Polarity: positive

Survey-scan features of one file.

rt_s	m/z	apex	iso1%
1064	526.420	1.6e2	-
1064	574.510	1.6e2	-
1064	524.494	1.6e2	-
1064	615.507	1.5e2	-
1064	588.521	1.5e2	-
1064	493.433	1.3e2	-
1064	533.459	1.3e2	-
1065	642.547	1.5e2	-
1065	537.501	1.4e2	-
1065	636.620	1.5e2	-
1066	606.571	1.7e2	55
1066	542.429	1.6e2	-
1066	662.628	1.4e2	-
1066	505.432	1.3e2	-
1066	573.468	1.8e2	-
1066	585.478	1.5e2	-
1066	551.504	1.4e2	-
1067	482.415	1.8e2	-
1067	538.517	1.5e2	-
1068	146.982	4.0e2	-
1068	103.958	2.5e2	-
1068	486.812	3.2e2	-
1068	527.841	2.1e2	-
1069	306.876	8.7e2	-
1069	112.016	7.1e2	-
1069	100.510	5.4e2	-
1069	139.989	5.0e2	-
1069	467.794	4.6e2	-
1069	140.998	4.1e2	-
1069	607.678	2.6e2	-
1069	111.524	2.5e2	-
1069	112.521	1.4e2	-
1069	111.017	8.4e2	-
1069	190.981	6.6e2	-
1069	102.509	6.2e2	-
1069	121.960	5.6e2	-
1069	338.871	5.0e2	-
1069	192.979	4.4e2	-
1069	103.508	4.2e2	-
1069	123.959	3.8e2	-
1069	340.873	3.5e2	-
1069	194.979	3.2e2	-
1069	104.508	2.9e2	-
1070	141.923	5.6e2	-
1070	143.922	3.6e2	-
1070	241.885	3.6e2	-
1070	145.926	1.5e2	-
1070	296.855	1.4e2	-
1070	223.990	2.7e2	-
1070	143.924	2.5e2	-
1071	131.932	4.4e2	-
1071	144.984	3.0e2	-
1071	133.931	2.0e2	-
1071	284.836	1.7e2	-
1072	172.958	6.2e2	-
1072	300.893	1.3e2	-
1073	158.006	1.4e2	-
1073	149.956	3.5e2	-
1074	110.019	4.7e2	-
1074	151.954	1.9e2	-
1074	153.955	1.6e2	-
1074	158.961	7.4e2	-
1074	154.991	4.4e2	-
1075	299.893	1.7e2	-
1075	297.884	1.3e2	-
1075	130.968	3.7e2	-
1075	295.883	2.0e2	-
1075	147.971	1.3e2	-
1076	128.954	2.8e2	-
1078	141.955	9.5e2	-
1078	111.979	2.0e2	-
1078	159.971	1.9e2	-
1078	258.885	3.6e2	-
1078	363.787	1.4e2	-
1079	258.883	3.4e2	-
1080	287.888	4.1e2	17
1080	139.968	1.5e2	-
1081	113.961	8.2e2	-
1081	142.965	1.4e2	-
1085	246.864	2.8e2	12
